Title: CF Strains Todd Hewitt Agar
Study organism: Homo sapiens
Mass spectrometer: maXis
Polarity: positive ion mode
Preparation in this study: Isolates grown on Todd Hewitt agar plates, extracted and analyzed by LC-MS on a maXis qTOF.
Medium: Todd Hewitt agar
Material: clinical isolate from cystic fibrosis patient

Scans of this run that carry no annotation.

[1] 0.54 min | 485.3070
85.025 11
101.109 14
130.085 11
131.117 25
133.059 12
136.060 10
147.113 22
171.076 11
173.124 14
225.126 9
226.154 22
242.152 18
244.164 100
245.169 24
254.158 11
283.125 16
336.207 10
354.212 15
355.197 25
367.155 10
372.091 9
485.309 15

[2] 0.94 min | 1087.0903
166.084 17
167.088 8
203.056 6
231.103 6
268.130 6
348.169 8
408.207 6
478.188 8
523.243 6
544.239 8
559.257 4
592.228 6
674.122 5
784.544 8
837.602 6
922.014 100
922.163 6
923.004 27
924.016 7

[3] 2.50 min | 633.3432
147.076 8
181.132 7
188.073 5
207.108 5
215.140 5
227.147 7
244.128 100
245.134 14
255.130 10
263.105 13
308.191 5
336.190 6
343.193 7
354.201 7
372.222 9
452.246 7
471.290 6
513.302 6
597.323 12
598.331 5
631.325 10
633.343 13

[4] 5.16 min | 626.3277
110.071 17
116.073 19
147.037 17
183.149 75
184.148 19
188.046 25
206.050 15
211.143 53
229.153 26
235.146 17
249.136 17
261.106 16
273.133 100
301.127 47
302.135 29
326.204 36
361.181 16
398.168 20
398.199 17
435.133 17
440.724 17
491.015 18

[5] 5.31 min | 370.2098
110.065 17
111.081 22
113.000 13
116.083 13
125.097 14
131.002 14
154.071 15
157.096 13
163.870 13
168.973 13
188.956 13
206.064 18
211.010 17
219.015 15
229.156 30
241.017 18
241.125 13
249.256 15
273.132 100
282.136 16
309.198 13
324.326 16

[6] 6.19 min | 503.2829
117.021 18
135.083 15
136.079 13
162.109 13
183.221 11
188.042 19
216.127 17
222.121 11
233.018 13
253.135 12
280.010 12
313.196 14
316.993 17
338.874 14
353.954 18
358.152 15
399.235 12
400.238 14
409.960 13
457.280 23
459.279 12
503.285 100

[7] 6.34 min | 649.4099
112.990 13
139.077 17
184.018 13
194.844 12
277.054 13
280.097 11
300.973 13
314.066 11
375.012 16
379.116 12
435.130 13
457.096 15
478.911 17
494.126 12
505.311 11
512.617 11
558.553 11
568.505 11
574.865 13
603.433 14
607.895 14
649.413 100

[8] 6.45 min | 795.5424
59.047 11
86.097 18
133.083 12
144.077 16
175.124 17
207.010 13
233.127 11
293.975 11
357.141 11
363.177 11
375.147 13
387.139 13
496.931 11
508.834 11
525.292 11
552.499 11
575.728 12
597.766 14
679.330 11
684.058 11
793.962 12
795.539 100

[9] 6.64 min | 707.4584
135.005 9
156.146 7
170.063 9
228.979 10
272.137 10
278.005 11
301.232 13
303.029 10
309.119 7
354.891 9
402.158 9
474.346 9
482.530 9
486.928 7
517.174 8
563.498 8
564.499 8
579.125 10
581.961 8
583.031 8
620.399 11
707.458 100

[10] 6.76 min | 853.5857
117.087 9
176.136 7
179.119 7
180.057 7
184.072 6
215.067 6
233.191 9
371.168 10
551.485 7
552.498 8
575.679 8
580.148 9
584.878 8
638.988 6
664.858 7
689.184 7
758.166 6
760.993 6
807.998 9
849.607 8
851.068 9
853.580 100

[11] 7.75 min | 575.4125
104.120 12
133.084 16
171.114 13
188.940 16
231.149 12
246.108 17
296.321 17
302.143 13
314.175 12
338.179 13
356.994 13
373.185 14
383.241 16
397.026 12
468.320 14
499.140 16
509.924 13
521.267 13
539.280 13
542.234 16
573.364 14
575.413 100

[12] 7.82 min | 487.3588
80.944 8
140.897 6
158.149 7
190.995 8
194.974 8
208.951 7
219.203 5
229.147 7
232.836 8
260.022 6
300.335 7
303.946 5
341.176 8
344.002 7
344.135 7
355.141 7
372.257 5
373.205 7
374.950 5
437.301 6
442.880 5
487.362 100

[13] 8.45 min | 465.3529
112.911 7
135.009 10
137.057 10
148.976 12
171.187 14
224.893 6
248.986 11
295.186 10
309.017 10
326.790 10
349.689 8
353.220 19
368.355 5
415.310 9
445.319 8
454.998 14
456.713 5
465.352 100

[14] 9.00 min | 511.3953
83.082 10
145.103 13
174.050 10
184.893 14
217.045 16
217.866 9
245.127 11
256.261 13
257.249 15
260.946 11
289.152 11
301.203 14
347.225 12
363.108 11
371.187 14
399.272 11
469.297 23
481.272 17
490.192 10
508.439 10
509.300 12
511.397 100

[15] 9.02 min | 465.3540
112.943 6
116.079 9
122.105 4
124.048 7
170.053 6
175.056 6
190.139 6
193.243 9
199.121 5
223.061 6
230.249 8
299.052 7
301.125 4
309.209 5
333.048 5
353.227 14
353.259 6
383.183 4
387.241 4
424.693 4
463.399 4
465.356 100

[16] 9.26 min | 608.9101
66.957 62
87.040 57
145.087 67
177.116 60
184.887 50
200.122 100
203.137 59
217.197 64
229.131 71
249.909 56
258.159 51
281.289 53
284.807 56
359.206 88
367.291 63
381.297 66
381.367 49
382.295 49
451.063 48
473.294 50
546.236 65
578.861 49

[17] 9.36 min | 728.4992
117.088 9
157.105 10
184.075 9
184.893 8
215.141 14
233.179 10
244.162 10
259.167 9
265.218 10
313.270 8
494.360 9
539.013 8
566.213 8
589.517 17
590.514 8
591.533 30
604.459 8
685.433 100
686.441 35
687.436 20
726.420 8
728.492 12

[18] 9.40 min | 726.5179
80.006 14
87.046 9
117.090 8
135.005 8
173.144 8
175.137 15
186.121 18
215.149 9
218.133 9
233.173 20
241.132 10
243.940 8
244.161 12
273.188 8
312.044 8
313.204 9
363.189 8
545.383 8
685.436 100
686.442 34
687.442 25
726.516 10

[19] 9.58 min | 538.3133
95.097 21
120.994 18
176.070 16
184.896 13
250.098 13
255.243 16
256.260 14
281.319 14
282.275 20
282.304 15
285.294 13
299.306 17
331.342 17
364.698 17
381.341 13
401.209 23
425.202 13
427.307 14
495.298 14
502.487 16
535.134 14
538.315 100

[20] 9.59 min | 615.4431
87.049 12
98.094 9
107.095 11
177.119 15
184.888 13
189.162 14
222.862 11
244.841 11
286.175 13
305.129 11
316.099 11
356.063 13
399.062 13
419.950 11
449.174 9
456.773 9
481.826 12
552.906 9
573.360 12
611.891 18
612.390 11
615.445 100

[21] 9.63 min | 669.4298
87.042 26
89.049 13
117.094 25
145.084 12
194.115 12
200.155 12
201.138 15
203.129 15
206.142 16
227.127 22
230.138 11
233.176 12
243.146 16
319.202 12
341.191 15
342.209 15
362.234 12
441.286 13
525.425 13
574.469 12
666.941 12
669.427 100

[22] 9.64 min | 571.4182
155.097 9
158.124 12
204.131 9
226.946 10
252.885 9
295.200 10
301.101 9
319.121 10
354.887 19
373.240 10
391.194 10
421.243 10
463.237 11
471.320 10
502.816 9
504.351 10
555.147 12
568.379 10
569.317 10
569.387 15
569.553 10
571.420 100

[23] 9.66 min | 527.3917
115.079 16
124.079 12
184.892 17
190.910 10
213.124 11
243.093 7
243.124 10
246.839 10
246.886 10
248.162 10
299.922 15
311.282 8
327.294 13
335.418 7
336.226 7
342.319 9
361.043 11
414.269 11
437.251 10
445.286 10
525.839 12
527.390 100

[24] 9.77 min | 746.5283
175.134 30
176.133 14
184.070 12
186.126 15
214.138 16
215.143 11
224.149 11
233.171 12
247.824 14
352.214 12
359.229 14
365.222 12
383.233 12
577.520 13
603.534 100
604.533 38
605.545 26
606.534 12
612.530 12
662.998 12
742.536 15
744.537 18

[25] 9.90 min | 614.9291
75.975 51
99.077 47
115.079 59
117.092 44
157.121 45
175.951 43
177.119 59
203.130 50
206.147 51
215.164 58
241.215 44
253.879 50
416.255 45
475.251 45
491.994 46
546.362 41
550.963 50
558.135 44
597.427 52
611.376 100
611.896 49
613.421 45

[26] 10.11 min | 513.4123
162.050 11
176.065 11
184.888 22
185.886 11
194.045 10
207.053 9
226.949 13
244.266 11
251.057 12
256.906 9
273.932 11
295.135 10
316.798 9
337.112 10
382.984 10
385.958 11
427.273 11
462.488 14
467.249 12
469.357 11
511.339 9
513.415 100

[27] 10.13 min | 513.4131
184.891 6
203.890 8
205.124 7
234.796 7
244.987 8
269.862 6
274.799 7
277.981 6
288.105 8
315.163 7
334.919 8
337.792 8
343.262 8
343.825 7
363.825 7
383.342 8
419.107 6
427.804 9
441.305 7
469.328 7
473.264 6
513.413 100

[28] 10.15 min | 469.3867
162.910 8
180.145 7
215.096 9
239.142 7
243.940 7
254.246 8
278.821 9
284.851 10
315.145 7
386.987 13
394.476 6
412.246 10
421.247 8
428.294 5
429.294 6
445.324 8
459.203 9
465.516 9
466.350 13
467.362 22
467.405 6
469.388 100

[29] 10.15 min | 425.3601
137.115 11
158.077 8
162.907 8
162.994 8
184.890 13
185.892 9
226.216 12
242.839 8
251.238 11
256.088 7
295.139 9
302.106 10
309.979 7
324.330 7
334.654 7
345.815 15
346.070 12
371.169 8
399.149 8
422.741 9
423.028 8
425.359 100

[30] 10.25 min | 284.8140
50.969 17
104.047 10
106.065 12
119.073 11
131.068 11
146.061 43
147.068 23
149.990 11
158.077 15
160.078 10
174.050 14
175.062 60
175.222 11
176.064 10
184.074 8
186.054 100
188.068 31
196.075 15
200.073 10
202.084 14
214.091 12
258.137 8

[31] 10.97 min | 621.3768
190.967 12
208.052 14
216.144 12
226.949 11
247.742 11
284.812 13
309.324 12
313.178 100
314.185 12
315.173 21
350.949 12
553.387 41
554.393 21
555.396 17
573.344 11
573.430 13
617.394 14
618.314 11
618.561 12
619.365 66
619.447 16
621.383 26

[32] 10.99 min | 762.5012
95.016 12
115.074 12
158.963 18
159.136 10
175.040 10
184.075 12
185.989 14
216.919 20
216.945 12
263.150 11
273.176 11
289.063 10
301.211 11
389.261 13
402.723 10
417.237 12
420.007 11
430.938 12
553.394 18
560.626 10
760.477 25
762.502 100

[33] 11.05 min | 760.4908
87.046 18
136.051 16
158.966 22
184.073 16
190.905 16
200.121 19
203.130 17
226.950 52
229.138 19
258.224 17
261.168 16
273.184 21
286.841 18
452.298 19
467.797 16
481.290 22
533.017 18
553.393 16
588.959 18
756.995 16
757.479 24
760.484 100

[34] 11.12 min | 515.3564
125.059 13
144.988 14
161.017 14
162.051 14
174.998 15
175.028 14
176.065 36
186.885 13
256.266 14
262.944 14
295.050 15
357.069 15
413.251 18
447.289 21
469.307 14
469.359 13
470.306 13
471.078 13
473.376 13
513.193 15
513.408 15
515.350 100

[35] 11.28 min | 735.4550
107.969 15
117.068 12
164.007 17
167.975 19
182.018 15
219.919 12
226.949 27
227.957 12
413.198 15
416.897 14
434.285 12
480.241 12
497.285 15
560.538 13
575.499 19
591.524 12
597.480 27
600.503 14
691.563 21
695.449 15
697.476 13
735.454 100

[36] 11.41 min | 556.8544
87.048 42
90.973 44
158.962 57
179.065 41
190.917 48
199.033 44
214.030 45
216.918 100
216.951 57
226.950 54
272.073 43
292.888 57
295.924 54
310.986 58
337.013 47
352.811 62
361.189 40
425.044 44
427.190 42
487.215 47
553.834 49
554.864 52

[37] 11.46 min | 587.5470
90.975 6
106.949 10
141.183 7
148.933 6
158.017 9
162.048 7
164.033 9
173.081 7
216.924 7
268.932 6
273.072 6
310.308 7
314.140 9
323.039 7
382.810 8
459.398 7
479.212 7
554.370 9
555.344 8
556.821 8
585.378 7
587.548 100

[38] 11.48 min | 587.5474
80.949 6
139.077 6
144.866 6
156.872 7
159.113 7
170.987 7
176.064 6
184.893 12
200.954 6
216.088 6
216.919 8
218.917 11
226.953 6
253.163 7
281.145 7
281.339 8
311.239 7
367.100 6
508.053 7
531.437 6
584.388 8
587.546 100

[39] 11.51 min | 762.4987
87.041 9
153.043 11
156.138 11
175.034 10
177.136 9
197.946 9
200.125 10
205.092 9
216.917 9
226.950 14
227.959 10
288.948 9
331.040 9
422.756 9
447.295 9
484.301 11
490.987 10
506.260 12
559.556 9
641.008 9
760.477 27
762.498 100

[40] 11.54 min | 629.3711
134.961 15
158.963 17
162.051 16
175.035 13
206.082 13
226.949 13
226.976 14
257.943 13
260.169 14
267.207 15
286.067 12
288.945 15
299.058 13
311.840 13
316.070 12
346.240 16
362.230 13
433.282 15
600.691 15
606.552 13
626.642 12
629.377 100

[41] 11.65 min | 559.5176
87.042 13
126.977 13
148.032 11
158.963 29
160.040 11
162.049 15
162.983 16
176.036 15
184.883 15
213.792 11
216.919 12
226.950 23
259.961 12
285.818 11
301.204 11
315.231 14
354.853 14
354.979 12
515.320 25
516.317 12
526.419 16
559.517 100

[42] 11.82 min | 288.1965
136.072 11
146.060 38
147.065 12
148.066 13
157.092 15
162.057 9
175.063 49
176.066 10
177.011 10
184.894 8
186.055 32
186.188 10
187.056 9
188.068 42
189.077 10
189.146 11
190.093 13
200.069 17
202.086 12
230.130 9
286.186 19
288.198 100

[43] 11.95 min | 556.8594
158.963 47
176.066 100
179.983 54
182.953 53
216.920 90
226.220 57
226.953 62
227.960 43
228.889 45
292.958 49
301.171 39
310.908 40
312.083 41
351.006 35
357.142 43
358.225 41
425.285 39
434.004 40
490.392 36
513.348 44
518.346 39
555.097 39

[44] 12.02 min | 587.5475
130.159 16
158.970 14
203.096 16
216.926 20
218.926 14
226.958 13
227.968 12
230.980 14
231.052 14
231.261 15
243.936 11
284.854 15
316.165 12
418.240 25
474.306 12
515.067 15
528.540 12
567.220 13
584.441 15
584.894 13
585.273 13
587.551 100

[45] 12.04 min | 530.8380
87.087 14
90.974 12
134.084 13
135.027 15
158.963 54
200.945 13
210.044 14
226.951 100
227.947 13
298.992 12
326.955 15
358.941 14
360.321 14
377.228 14
461.000 16
487.369 13
487.431 13
528.352 14
528.517 14
528.818 13
529.333 12
530.846 13

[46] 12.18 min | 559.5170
90.979 17
158.964 22
159.977 15
162.048 14
185.887 17
199.132 13
215.128 15
216.919 19
217.933 14
226.951 30
287.154 15
291.910 16
301.166 14
307.279 16
316.021 16
431.517 14
513.468 15
517.331 17
538.353 14
544.278 16
557.407 14
559.514 100

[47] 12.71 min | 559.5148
82.943 9
134.020 8
158.964 19
162.056 10
166.969 8
208.945 8
216.922 24
218.919 16
226.950 25
258.111 10
270.979 9
274.172 8
284.981 10
298.999 8
315.829 8
394.969 8
462.256 8
514.377 10
515.315 11
516.321 13
549.903 9
559.515 100

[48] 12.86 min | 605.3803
128.835 10
143.015 16
161.045 16
200.948 10
345.204 15
370.203 9
404.971 11
445.893 9
467.244 13
470.900 14
474.288 10
514.507 9
515.464 10
517.537 10
537.392 100
538.401 16
539.395 19
557.480 10
559.862 13
561.420 10
602.464 11
603.408 48

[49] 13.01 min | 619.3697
87.041 13
111.039 17
158.961 12
184.887 12
200.955 16
203.074 15
208.906 12
273.029 15
276.982 15
280.982 13
399.956 12
409.140 18
460.844 12
549.667 13
553.390 14
573.375 13
575.373 15
616.585 30
617.398 19
617.472 12
617.604 12
619.365 100

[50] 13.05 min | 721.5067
200.949 5
226.952 3
239.246 4
243.944 3
247.239 3
453.181 3
480.300 3
551.334 4
552.338 5
566.596 3
577.518 13
578.521 12
579.516 7
593.391 3
608.405 4
663.450 4
664.445 5
684.727 3
685.436 100
685.558 4
685.615 3
686.291 3

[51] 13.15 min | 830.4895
87.041 16
124.086 57
148.090 16
159.051 16
164.119 16
165.066 17
165.114 17
166.098 100
167.097 33
216.923 24
226.953 51
270.983 16
352.897 23
357.942 18
362.926 23
430.922 22
493.955 19
760.490 24
761.497 17
762.503 83
763.510 48
767.040 16

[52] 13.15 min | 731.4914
149.127 4
194.121 6
226.954 12
252.887 5
265.261 5
320.866 6
355.301 5
383.826 4
472.867 4
552.253 5
566.806 5
589.512 7
591.537 10
592.539 11
593.537 5
607.397 6
685.435 8
685.494 6
686.440 100
687.445 100
688.446 14
689.449 5

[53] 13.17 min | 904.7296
85.067 14
200.960 14
226.952 74
228.230 15
241.176 19
242.285 100
247.162 14
247.202 15
294.964 13
362.929 37
404.916 13
430.919 37
498.896 14
566.895 22
590.595 13
607.386 26
617.806 14
663.449 47
664.465 19
705.785 14
740.523 14
829.855 14
